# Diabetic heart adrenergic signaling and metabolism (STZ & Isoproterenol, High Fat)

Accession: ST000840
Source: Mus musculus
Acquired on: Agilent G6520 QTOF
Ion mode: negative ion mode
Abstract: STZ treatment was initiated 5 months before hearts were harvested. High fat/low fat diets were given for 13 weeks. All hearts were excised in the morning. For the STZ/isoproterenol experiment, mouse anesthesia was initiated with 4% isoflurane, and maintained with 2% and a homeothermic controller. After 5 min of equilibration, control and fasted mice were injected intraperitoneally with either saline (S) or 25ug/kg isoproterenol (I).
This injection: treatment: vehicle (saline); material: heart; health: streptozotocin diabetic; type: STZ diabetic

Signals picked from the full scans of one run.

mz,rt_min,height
297.268,4.11,1.5e4
773.503,4.11,5.5e3
281.239,4.13,5.0e6
771.496,4.13,3.5e4
481.269,4.13,6.1e3
283.255,4.15,1.3e6
1110.777,4.15,3.3e4
461.297,4.15,2.7e4
583.453,4.16,7.3e3
361.223,4.16,5.6e3
337.183,4.16,5.3e3
463.311,4.18,5.9e3
1113.797,4.18,5.4e3
772.501,4.20,1.7e4
375.210,4.20,1.1e4
366.098,4.20,9.2e3
279.225,4.21,1.4e7
459.283,4.21,9.3e4
215.025,4.21,7.9e4
179.049,4.21,6.0e4
1108.766,4.21,6.0e4
367.094,4.21,3.5e4
89.021,4.21,1.3e4
790.518,4.23,3.6e5
217.023,4.23,2.8e4
311.284,4.23,2.3e4
769.481,4.23,1.8e4
581.439,4.23,1.3e4
315.201,4.23,9.7e3
748.507,4.23,6.5e3
161.039,4.23,5.0e3
269.239,4.25,7.6e4
793.507,4.25,1.8e4
766.517,4.25,8.1e3
774.520,4.25,6.4e3
277.209,4.28,1.1e6
267.224,4.28,3.6e4
557.439,4.28,5.2e3
1084.767,4.29,1.9e4
351.210,4.29,9.7e3
457.268,4.29,6.0e3
255.224,4.31,5.7e6
275.192,4.31,2.3e4
265.208,4.31,1.3e4
435.283,4.31,1.2e4
794.500,4.31,7.3e3
253.209,4.33,3.3e5
1176.205,4.33,1.3e4
172.984,4.33,1.1e4
241.209,4.36,1.1e5
343.217,4.36,2.8e4
321.034,4.36,9.3e3
345.232,4.36,7.1e3
251.193,4.38,2.2e5
295.219,4.38,5.0e4
239.193,4.38,8.4e3
59.012,4.38,6.3e3
249.177,4.39,3.9e4
296.125,4.39,2.3e4
555.257,4.41,1.4e4
365.331,4.41,1.1e4
247.162,4.43,8.0e3
227.194,4.44,2.5e5
116.067,4.46,4.9e5
269.208,4.46,9.0e3
319.218,4.48,3.6e4
166.023,4.48,1.4e4
511.289,4.48,8.4e3
225.178,4.49,3.6e4
509.273,4.51,2.0e4
293.203,4.51,1.2e4
188.979,4.53,2.0e4
109.025,4.53,5.6e3
310.116,4.54,2.3e4
959.597,4.54,5.8e3
223.162,4.58,3.7e4
317.202,4.58,1.8e4
130.057,4.59,5.7e4
267.188,4.59,2.8e4
339.316,4.59,1.1e4
405.144,4.61,8.9e3
213.178,4.61,8.0e3
507.258,4.66,2.2e4
816.510,4.74,6.2e3
483.259,4.76,2.1e4
136.028,4.76,9.7e3
243.188,4.76,7.8e3
911.599,4.78,5.1e3
295.218,4.79,2.7e4
199.163,4.79,2.1e4
241.173,4.79,1.6e4
297.234,4.81,1.1e4
135.026,4.84,1.4e5
164.065,4.84,4.3e4
188.014,4.84,9.6e3
240.160,4.88,6.4e3
203.075,4.91,1.4e4
197.147,4.93,7.4e3
239.157,4.94,3.9e4
745.481,4.97,3.9e4
364.220,4.97,6.1e3
282.075,4.99,8.3e3
771.496,4.99,5.1e3
88.037,5.01,5.6e4
283.104,5.04,3.6e4
228.073,5.04,4.9e3
125.013,5.09,1.4e4
112.047,5.09,9.1e3
293.168,5.12,1.4e4
472.165,5.17,8.3e3
148.038,5.17,6.9e3
978.951,5.22,5.6e3
215.157,5.24,8.0e3
299.078,5.24,5.7e3
213.142,5.34,2.4e4
171.132,5.37,8.3e3
936.603,5.39,2.0e4
935.600,5.46,3.5e4
420.113,5.51,1.5e4
303.041,5.52,1.9e4
305.038,5.54,7.5e3
267.065,5.57,4.4e5
535.140,5.59,8.4e3
1072.609,5.60,1.3e4
114.051,5.60,1.1e4
152.038,5.60,5.4e3
557.121,5.67,6.0e3
325.022,5.70,1.1e4
291.158,5.72,1.2e4
1073.612,5.72,8.9e3
157.117,5.79,3.9e4
428.167,5.79,1.9e4
821.514,5.80,6.7e3
836.523,5.95,7.0e3
59.012,5.95,4.9e3
179.049,5.97,2.0e4
864.554,6.02,1.1e5
221.074,6.02,6.6e3
146.076,6.05,2.1e4
187.127,6.05,1.0e4
866.543,6.10,4.7e4
840.513,6.14,4.8e4
220.111,6.15,6.8e3
890.569,6.17,5.3e3
196.067,6.19,6.3e3
893.576,6.20,6.2e3
748.502,6.50,3.4e4
379.075,6.53,5.6e3
749.503,6.55,9.7e3
747.498,6.57,7.4e4
377.074,6.62,1.3e4
786.487,6.68,3.0e4
848.560,6.73,1.3e4
824.517,6.73,9.6e3
825.520,6.80,4.9e3
851.554,6.83,5.0e3
773.513,6.90,1.2e4
850.552,6.90,1.0e4
826.525,6.93,6.0e3
180.060,7.08,3.1e4
883.510,7.08,5.6e3
643.270,7.18,1.0e4
210.000,7.26,9.8e3
792.514,7.28,1.4e4
816.541,7.35,1.9e4
793.517,7.35,7.0e3
619.272,7.41,8.8e4
794.511,7.45,6.2e3
599.303,7.46,3.0e4
819.534,7.46,7.4e3
159.096,7.46,6.8e3
182.006,7.54,1.8e4
207.062,7.59,5.3e3
595.272,7.68,1.2e4
175.036,7.71,9.3e3
770.492,7.73,9.9e3
771.495,7.81,5.4e3
774.522,7.88,2.0e4
596.508,7.91,7.4e3
536.489,7.96,1.9e4
766.518,7.98,3.0e4
572.465,8.09,3.5e4
537.492,8.09,7.1e3
131.066,8.13,2.1e4
181.959,8.19,8.1e3
881.545,8.27,5.1e3
242.168,8.32,1.3e4
417.988,8.32,9.2e3
286.969,8.36,6.5e3
237.083,8.37,5.6e3
341.074,8.61,5.2e3
501.035,8.74,2.9e4
1125.098,8.74,1.3e4
1061.592,8.74,6.3e3
750.063,8.76,2.3e4
625.051,8.76,9.5e3
1187.105,8.76,6.0e3
876.071,8.77,3.8e4
374.026,8.77,2.0e4
251.011,8.79,1.8e4
